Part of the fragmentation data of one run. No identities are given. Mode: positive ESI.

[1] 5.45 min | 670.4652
653.434 100
670.466 55
119.085 18
413.330 9
533.377 9
515.373 5
385.298 4
267.267 3
519.350 2

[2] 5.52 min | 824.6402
824.641 100
625.521 17
737.438 8
255.231 6
227.199 6
752.512 6
457.197 5
283.262 4
765.488 4
737.461 3
753.540 2
641.514 1
199.167 1
457.241 1
766.544 1
754.497 1
737.504 1
569.471 1
339.288 1
450.296 1
764.501 1
764.632 1
752.566 1
625.473 1
341.273 1
457.220 1
255.257 1
811.483 1
811.506 1
359.277 1
753.494 1

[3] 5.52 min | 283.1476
114.961 100
227.087 40
171.023 25
162.987 22
102.970 21
96.953 13
163.020 12
223.089 11
107.082 8
222.961 7
223.031 7
69.069 6
248.164 4

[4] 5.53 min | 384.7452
319.191 100
384.750 49
124.996 8
267.166 7
86.096 5
222.020 5
267.194 3
320.193 2
71.072 2

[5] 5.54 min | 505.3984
59.061 100
487.459 46
59.066 36

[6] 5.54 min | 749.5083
749.516 100
502.317 17
450.303 17
313.270 12
547.470 10
635.421 8
747.145 6
650.158 6
502.339 6
566.485 5
450.251 5
339.288 4
443.239 3
443.278 3
184.068 2
577.537 2
319.191 1

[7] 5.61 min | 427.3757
427.374 100
185.115 89
297.242 28
319.192 26
315.250 23
203.131 16
139.112 15
397.778 12
269.211 12
397.748 9
101.067 8
165.091 7
185.139 3
57.071 3
121.103 2
417.225 2

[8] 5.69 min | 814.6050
756.550 100
814.602 21
184.072 12

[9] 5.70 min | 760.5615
760.566 100
184.071 11
631.319 5
575.494 4
185.077 4
687.374 3
519.196 3
757.528 3
186.079 2
742.538 1
575.270 1
184.091 1
619.521 1
519.230 1
187.077 1

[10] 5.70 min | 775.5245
590.523 100
775.520 93
616.174 52
339.293 28
717.566 18
339.280 17
589.525 11
502.331 10
717.598 7
547.485 7
648.421 6
603.547 4
589.492 4
573.496 4
761.425 3
339.314 2

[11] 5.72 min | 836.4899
651.531 100
778.545 80
719.448 22
595.456 12
719.487 9
595.489 7
772.548 6
573.493 5
778.595 4
651.491 4

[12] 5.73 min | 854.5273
577.516 100
854.518 68
837.538 12

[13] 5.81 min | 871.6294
784.585 100
784.552 57
778.519 46
804.531 45
88.113 40
726.564 36
756.547 33
805.554 28
871.636 27
184.069 22
737.457 22
724.551 21
841.995 19
500.347 18
811.510 17
725.553 16
841.497 12
840.523 11
811.444 11
811.484 11
783.592 11
801.514 6
666.491 5
88.080 4

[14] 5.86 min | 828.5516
828.547 100
769.470 14
645.481 11
782.571 5
787.447 4
745.554 2
770.566 2
184.073 2
787.504 1
367.185 1
783.567 1
502.330 1
788.464 1
767.538 1
623.504 1
745.590 1
651.571 1

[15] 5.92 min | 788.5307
603.534 100
788.539 98
647.500 32
184.075 4

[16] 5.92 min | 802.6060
744.550 100
802.607 29
219.175 19
184.071 13
220.175 7
785.545 4

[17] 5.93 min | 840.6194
782.566 100
840.609 36
184.073 12
655.544 4

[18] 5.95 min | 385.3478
385.347 100
367.331 11
368.284 10
368.399 7
59.065 3
97.066 2
171.120 2
159.112 2
109.065 2
119.082 1
81.067 1
247.189 1
117.090 1
112.100 1

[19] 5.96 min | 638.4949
621.466 100
365.227 71
638.498 61
621.318 34
621.505 14
273.188 7
621.429 5
523.466 5
171.124 4
365.255 4
621.286 4
509.193 2

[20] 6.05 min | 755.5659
696.462 100
572.468 70
550.487 22
146.981 11
571.469 11
695.455 8
184.072 4

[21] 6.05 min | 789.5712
604.536 100
603.530 11

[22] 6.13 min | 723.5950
723.596 100
664.526 22
540.526 9
510.519 9
362.273 9
361.267 8
582.489 7
540.548 7
664.488 6
721.235 5
184.078 5
362.245 4
363.243 4
717.605 3
516.512 2
485.290 2
361.296 2
359.271 2
265.274 2
717.595 1
157.097 1
485.312 1
717.566 1
363.256 1
361.304 1
136.119 1
705.500 1

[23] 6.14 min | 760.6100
184.073 100
185.076 44
186.077 19
758.148 8
125.000 5

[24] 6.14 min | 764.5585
764.553 100
623.502 31
184.072 13
339.288 2
575.501 2
579.529 1
581.508 1

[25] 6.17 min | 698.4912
681.470 100
337.272 42
362.247 21
119.086 17
557.490 11
557.525 5
311.257 4
388.259 4
264.265 3
460.277 3
436.280 2
547.385 2

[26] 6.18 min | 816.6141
758.566 100
184.072 14
631.551 11

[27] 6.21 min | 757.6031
184.073 100
757.596 8
496.334 4
125.004 3
750.953 3

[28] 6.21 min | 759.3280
184.072 100
185.075 38
757.151 19
125.000 10
184.961 5
497.339 4
86.098 4
496.338 3
184.856 3
576.503 2
166.062 2

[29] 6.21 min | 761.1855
184.073 100
185.076 40
186.078 27
759.155 5
125.000 3
187.080 3

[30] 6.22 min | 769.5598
758.565 100
184.073 21
759.572 17
721.473 17
597.485 11
502.331 4
575.499 3

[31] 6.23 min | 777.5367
777.539 100
502.328 21
478.328 18
575.499 8
649.424 6
758.570 3
737.448 3
649.927 3
637.433 2
503.348 2
319.193 1
576.515 1
664.263 1
637.940 1
605.180 1
443.275 1
490.301 1
775.590 1
772.510 1
490.318 1
479.339 1
748.497 1
738.449 1
737.379 1
637.414 1
503.321 1
509.300 1
775.059 1
773.255 1
419.245 1

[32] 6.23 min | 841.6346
758.568 100
656.562 24
184.073 9
654.555 7
783.588 5
841.641 4
655.554 3

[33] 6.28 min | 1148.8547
758.570 100
780.549 87
781.551 43
759.565 18
784.571 16
184.073 10
721.496 10
782.562 8
759.588 7
807.577 7
597.482 6
806.581 6
757.082 4
721.458 4
1020.694 4
760.587 4
806.541 3
791.571 3
785.593 3
759.614 3
1131.702 3
768.565 2
758.628 2

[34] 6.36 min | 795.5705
795.572 100
784.579 70
184.071 14
747.495 12
785.581 7
623.509 7
623.483 5
601.529 3
580.540 2
608.566 2
626.524 2
793.059 2
736.488 2
785.601 2
760.574 2
565.529 2
198.977 2
185.078 1
736.456 1

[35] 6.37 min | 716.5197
575.500 100
716.530 69
184.073 10

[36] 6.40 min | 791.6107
606.550 100
650.517 54
184.072 26
605.548 11
185.075 4
649.515 3

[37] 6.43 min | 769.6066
580.535 100
184.072 16
579.532 10
628.525 9
752.551 8
185.076 6
186.076 4
626.519 2
627.522 2

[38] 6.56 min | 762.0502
184.072 100
185.075 19
762.046 7
124.999 4
186.077 3

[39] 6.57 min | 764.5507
764.556 100
705.481 19
579.533 14
581.489 2
184.072 2
146.981 1
559.506 1
186.078 1
623.503 1
185.076 1
762.120 1
279.269 1

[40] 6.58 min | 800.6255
742.572 100
184.072 14

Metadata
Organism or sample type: Homo sapiens
Material: plasma
Project: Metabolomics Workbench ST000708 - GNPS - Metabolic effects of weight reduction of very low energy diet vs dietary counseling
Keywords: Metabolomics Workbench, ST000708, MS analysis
